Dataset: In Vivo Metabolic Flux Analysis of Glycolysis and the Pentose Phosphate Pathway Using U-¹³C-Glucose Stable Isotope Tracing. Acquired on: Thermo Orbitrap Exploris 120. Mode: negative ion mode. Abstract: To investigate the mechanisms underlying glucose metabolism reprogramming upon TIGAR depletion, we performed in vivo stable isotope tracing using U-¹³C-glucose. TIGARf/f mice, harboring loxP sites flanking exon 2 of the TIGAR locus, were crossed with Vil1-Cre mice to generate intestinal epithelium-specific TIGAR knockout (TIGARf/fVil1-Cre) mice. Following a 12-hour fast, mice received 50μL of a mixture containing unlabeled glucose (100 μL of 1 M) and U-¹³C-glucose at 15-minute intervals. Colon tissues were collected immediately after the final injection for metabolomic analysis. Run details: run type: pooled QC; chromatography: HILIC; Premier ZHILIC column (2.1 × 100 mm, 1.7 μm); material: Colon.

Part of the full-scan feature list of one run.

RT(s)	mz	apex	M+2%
1	116.9285	1.1e7	-
5	116.9286	1.0e7	-
14	116.9286	9.5e6	-
16	116.9286	9.6e6	-
20	489.2775	3.7e6	6
20	223.0284	3.5e6	-
20	473.2825	7.3e7	5
20	216.8538	5.0e6	-
20	194.9058	2.8e6	-
21	437.2908	1.8e7	4
21	116.9286	1.4e7	-
21	965.4272	6.0e6	29
21	439.3064	5.3e6	-
21	413.2908	5.0e6	-
21	415.3065	4.3e6	5
21	573.2078	3.1e6	8
21	461.2909	2.9e6	58
21	374.2448	4.2e7	3
21	465.3044	1.1e7	4
21	205.1597	6.6e6	-
21	843.5182	3.1e6	-
21	238.0370	3.0e6	-
21	359.2954	9.0e6	-
21	339.1998	7.4e6	-
21	221.1547	4.1e6	-
21	134.8947	3.3e6	-
21	865.5022	1.9e7	27
21	309.2799	1.4e7	-
21	357.2798	9.5e6	-
21	817.5025	9.3e6	-
21	333.2799	9.1e6	-
21	841.5024	6.0e6	-
21	355.2643	4.6e6	-
21	819.5185	4.1e6	-
22	331.2643	1.5e8	3
22	307.2642	2.8e7	-
22	793.5025	3.0e6	-
23	327.2330	3.2e8	3
23	305.2486	2.7e8	-
23	283.2642	9.6e7	3
23	329.2486	8.0e7	2
23	325.1844	1.1e7	-
23	427.1581	4.3e6	-
23	295.2642	3.4e6	-
23	281.2486	6.1e8	4
23	840.5759	5.7e6	-
23	265.1480	8.4e6	-
23	747.5177	4.1e6	-
23	269.2487	3.9e6	-
23	816.5759	3.8e6	-
23	303.2330	5.3e8	2
23	301.2173	1.2e7	-
23	311.1687	1.0e7	-
23	307.2560	6.5e6	-
23	267.2330	6.2e6	-
23	259.2431	5.4e6	-
23	201.0710	3.4e6	-
24	279.2330	5.7e8	-
24	202.0788	2.1e7	-
24	203.0866	1.1e7	-
24	255.2329	3.2e8	1
24	277.2173	2.7e7	-
24	297.1531	3.9e6	-
24	253.2173	9.5e7	3
24	302.2208	3.1e6	-
24	390.2683	3.0e6	-
24	388.2525	4.1e6	-
24	281.2381	2.8e6	-
25	241.2173	8.9e6	-
25	437.3036	3.0e6	-
25	251.2016	2.7e6	-
25	227.2017	3.0e7	-
25	271.2279	8.7e6	-
25	407.2568	8.2e6	-
25	435.2880	4.3e6	17
25	362.2369	4.1e6	-
25	410.2370	3.0e6	-
25	409.2723	4.9e6	-
25	144.0455	2.8e6	-
25	423.2516	2.8e6	-
26	295.2278	8.6e6	-
26	319.2278	7.8e6	-
26	299.2592	6.5e6	-
26	225.1860	6.1e6	-
26	297.2435	4.8e6	-
26	171.1391	4.3e6	-
26	321.2435	2.7e6	-
26	223.1704	4.5e6	-
27	199.1704	5.0e6	-
27	116.9286	5.0e6	-
27	269.2122	3.6e6	-
27	279.1967	5.1e6	-
28	116.9286	5.0e6	-
28	241.0731	4.6e6	-
28	171.1390	2.7e6	-
29	118.9926	1.3e7	-
29	162.9824	5.1e6	-
29	455.3167	4.5e6	-
29	215.0020	3.1e6	-
29	171.1391	3.0e6	-
29	241.1809	2.8e6	-
30	293.1758	5.1e6	-
30	528.2732	5.9e6	4
30	239.1653	3.6e6	-
31	187.0070	3.4e7	5
32	157.1234	8.8e6	-
32	333.2072	4.1e6	-
32	555.2728	7.2e6	-
32	351.2176	4.4e6	-
32	582.3776	6.1e7	6
32	509.2885	5.5e6	4
32	508.3408	4.4e6	-
32	511.3042	3.4e6	8
32	602.3463	2.9e6	-
32	213.1496	2.9e6	-
32	885.5497	2.7e6	-
33	483.2728	4.0e7	4
33	580.3620	2.7e7	-
33	578.3463	1.2e7	-
33	507.2728	4.9e6	-
33	568.3619	3.5e6	-
33	531.2728	3.1e6	-
33	554.3462	2.0e8	5
33	462.2990	2.0e7	3
33	537.3310	7.9e6	5
33	464.3146	7.0e6	5
33	524.2783	3.1e6	-
33	436.2833	2.5e7	3
33	552.3307	6.4e6	14
33	206.0856	5.7e6	-
33	506.3252	3.6e6	6
33	209.1547	3.5e6	-
33	389.2697	2.9e6	-
33	172.9914	7.1e7	4
33	480.3095	5.8e7	3
33	500.2782	6.7e6	5
33	540.3306	4.3e6	6
33	93.0345	4.0e6	-
34	478.2939	4.0e7	1
34	476.2782	5.4e6	-
34	526.3150	4.1e6	6
34	471.3116	2.9e6	7
34	452.2782	3.0e7	4
34	450.2626	3.5e6	-
34	134.0472	3.3e6	-
34	391.2854	2.4e7	3
35	188.0387	1.2e7	4
36	188.9863	4.0e6	-
40	116.9286	7.4e6	-
41	116.9286	7.6e6	-
44	116.9286	8.8e6	-
49	116.9286	1.0e7	-
49	111.0200	3.3e7	-
50	116.9286	1.2e7	-
50	111.0200	4.3e7	1
51	111.0200	4.3e7	-
52	157.9009	3.9e6	-
53	116.9286	9.7e6	-
56	116.9286	1.1e7	-
59	116.9286	9.7e6	-
62	212.0023	4.3e6	5
62	116.9286	9.6e6	-
67	184.0696	9.7e6	1
67	139.0765	7.4e6	1
67	183.0662	9.8e7	1
69	116.9286	4.8e6	-
70	116.9286	1.0e7	-
71	134.0472	1.5e7	-
72	524.2994	4.4e6	-
72	134.0472	1.8e7	-
72	116.9286	1.1e7	-
72	266.0895	9.7e6	1
72	302.0662	3.9e6	34
72	366.0146	2.8e6	3
73	326.1107	2.8e6	2
73	116.9286	1.1e7	-
77	407.2803	4.7e6	-
82	194.0129	5.5e6	-
82	117.9287	2.8e6	-
82	487.1318	9.6e6	4
83	243.0622	1.0e8	1
83	200.0564	1.4e7	1
83	150.0230	5.4e6	-
83	110.0248	4.8e6	5
83	111.0200	4.5e6	-
83	279.0389	1.7e7	32
83	135.0313	2.9e7	-
83	116.9286	2.6e7	-
83	150.0230	6.0e6	6
83	117.9287	3.1e6	-
84	210.0078	5.1e6	-
84	342.9874	8.4e6	3
84	379.1007	2.8e6	2
85	136.0346	3.6e6	-
85	116.9286	2.4e7	-
85	234.9565	1.2e7	3
86	135.0312	6.2e7	-
86	293.0518	3.5e6	-
86	327.9874	3.2e6	-
86	116.9286	2.6e7	-
86	117.9287	3.0e6	-
87	135.0313	5.8e7	-
87	110.9758	6.6e6	-
88	110.9759	1.3e7	4
88	202.0723	3.7e6	2
92	116.9286	7.7e6	-
95	243.8994	6.1e7	39
95	198.9043	3.9e7	1
95	152.9114	5.5e6	-
95	247.8923	3.4e6	-
95	244.8971	3.7e7	3
97	116.9286	3.4e6	-
99	116.9286	6.3e6	-
107	116.9286	6.5e6	-
108	234.9758	3.6e6	39
108	163.0183	1.2e7	-
109	235.9737	5.8e6	-
110	151.0261	1.4e7	-
110	163.0183	2.9e7	4
110	136.0074	2.4e7	4
111	250.9514	7.1e6	3
112	151.0261	4.9e7	1
112	116.9286	6.5e6	-
114	234.9758	3.4e6	-
115	87.0087	2.8e6	-
117	116.9286	7.7e6	-
117	87.0087	6.1e6	-
118	535.1542	9.1e6	4
118	267.0734	1.0e8	1
122	116.9286	5.1e6	-
124	116.9286	5.6e6	-
128	116.9286	5.7e6	-
129	164.0717	9.8e6	-
129	103.0401	2.8e6	-
131	116.9286	5.4e6	-
133	234.9758	3.3e6	-
133	89.0244	2.7e6	-
134	130.0873	4.6e6	-
134	217.0030	3.6e6	-
134	103.0401	4.4e6	-
134	130.0874	2.1e7	-
135	103.0401	2.7e6	-
136	364.2816	1.2e7	2
137	130.0874	7.8e7	-
137	294.1559	3.8e6	-
137	243.0622	3.1e6	3
137	378.1205	5.8e6	2
137	449.1940	4.2e6	2
138	130.0874	7.1e7	-
138	163.0612	3.8e6	1
138	223.0823	2.7e6	-
139	166.0180	4.1e6	5
139	335.1156	3.2e6	3
140	116.9286	5.5e6	-
140	189.0339	3.4e6	5
140	89.0244	2.9e6	-
141	243.0180	3.2e6	4
141	116.9286	6.2e6	-
143	242.0783	3.9e6	-
144	166.0179	2.8e7	-
144	116.9286	4.3e6	-
145	166.0179	4.5e7	5
146	130.0874	6.4e6	-
147	130.0874	1.0e7	-
148	130.0874	1.4e7	-
148	196.0285	6.2e6	5
148	116.9286	6.1e6	-
148	157.0367	5.6e6	-
148	203.0826	5.0e6	-
149	178.0179	1.5e7	5
152	217.0030	3.2e6	-
153	116.9286	4.0e6	-
153	129.0193	3.4e6	-
154	129.0194	6.5e6	1
155	217.0030	3.6e6	-
155	116.9286	3.3e6	-
157	191.0197	2.8e6	-
157	217.0030	3.8e6	-
157	129.0194	7.3e6	-
158	153.0056	2.8e6	-
158	282.0844	5.6e6	1
158	152.0023	1.1e8	5
159	106.9809	3.6e6	5
159	222.0983	3.2e6	1
161	128.0353	3.4e6	-
162	254.9816	1.6e7	4
162	116.9286	2.8e6	-
164	116.9286	3.5e6	-
165	217.0030	3.4e6	-
166	89.0244	7.0e7	-
167	89.0243	2.0e8	-
167	89.0244	2.4e8	1
167	103.0401	5.6e6	-
167	89.0244	2.9e8	1
167	187.0419	5.0e7	1
167	218.1034	1.4e7	1
167	186.0456	1.3e7	32
167	221.0123	6.9e6	2
167	201.0576	3.0e6	-
168	89.0244	2.5e8	1
168	89.0244	2.8e8	-
169	90.0277	1.0e7	-
169	201.0381	2.8e6	-
173	222.0983	4.1e6	2
174	124.9914	7.5e6	-
176	103.0401	2.9e6	-
176	116.9286	3.5e6	-
178	116.9286	3.6e6	-
178	89.0244	9.3e6	-
180	217.0030	4.1e6	-
181	116.0717	3.8e6	-
181	139.9846	3.3e6	10
181	243.0180	3.9e6	4
181	116.0717	9.0e6	-
181	300.0395	4.6e6	5
183	116.0717	1.3e7	-
187	189.0405	8.5e6	1
188	89.0244	4.3e6	-
189	116.9286	3.4e6	-
189	217.0030	4.2e6	-
190	234.9758	3.1e6	-
192	350.1092	2.7e6	3
192	242.9269	3.1e6	63
192	322.0136	5.2e6	29
192	89.0244	5.0e6	-
192	346.0580	3.2e6	1
193	114.0561	1.2e7	-
193	189.0404	1.3e7	1
193	129.0194	3.6e6	1
194	89.0244	4.3e6	-
194	165.0339	4.1e6	5
194	217.0030	3.9e6	-
194	89.0244	3.8e6	-
196	116.9286	2.9e6	-
197	180.0666	6.7e6	1
198	116.9286	2.9e6	-
201	170.8332	3.8e6	-
202	134.8947	2.0e7	-
202	168.8320	2.7e6	-
203	170.8332	6.0e6	49
203	168.8361	3.5e6	-
203	165.8373	9.3e7	-
203	164.8390	6.8e7	-
203	136.8917	7.7e6	-
203	135.8948	3.0e6	-
203	162.8425	6.0e7	1
204	163.8403	1.0e8	98
204	164.8390	8.3e7	-
204	167.8344	3.3e7	-
204	135.8948	3.2e6	36
204	134.8947	2.7e7	-
204	136.8917	8.7e6	-
204	169.8314	3.4e6	-
204	92.9280	3.2e6	-
205	168.8320	1.1e7	-
205	136.8917	9.2e6	-
205	215.0328	6.2e6	28
205	226.9964	4.3e6	-
205	135.8948	3.6e6	-
206	128.0354	9.2e6	-
206	217.0830	3.9e6	-
209	337.0443	3.4e6	-
209	89.0244	5.2e6	-
209	80.9652	2.8e6	-
210	89.0244	5.5e6	-
211	275.0539	4.4e6	32
211	162.8425	4.8e7	-
212	146.0459	3.4e6	-
212	165.8373	1.0e8	-
212	164.8390	8.8e7	39
212	162.8425	6.4e7	1
212	168.8320	1.1e7	-
212	136.8917	8.6e6	-
212	226.9964	3.5e6	34
212	135.8948	3.3e6	-
212	92.9280	3.2e6	-
212	89.0244	5.3e6	-
212	170.8332	4.4e6	54
212	169.8314	3.9e6	-
213	146.0459	3.1e6	-
214	89.0244	4.2e6	-
216	89.0244	3.5e6	-
217	235.9737	3.8e6	-
219	89.0244	5.5e6	-
219	185.0220	3.3e6	1
220	158.9889	3.7e6	-
221	157.9941	3.0e6	-
222	156.9908	1.4e8	7
222	352.9448	7.7e7	21
222	450.9218	5.2e7	26
222	254.9679	3.0e7	13
222	646.8757	3.0e7	41
222	548.8989	2.8e7	39
222	744.8529	1.8e7	48
222	842.8297	9.6e6	63
222	157.9942	6.2e6	8
222	940.8064	4.4e6	68
232	89.0244	2.9e6	-
235	89.0244	3.6e6	-
237	89.0244	4.5e6	-
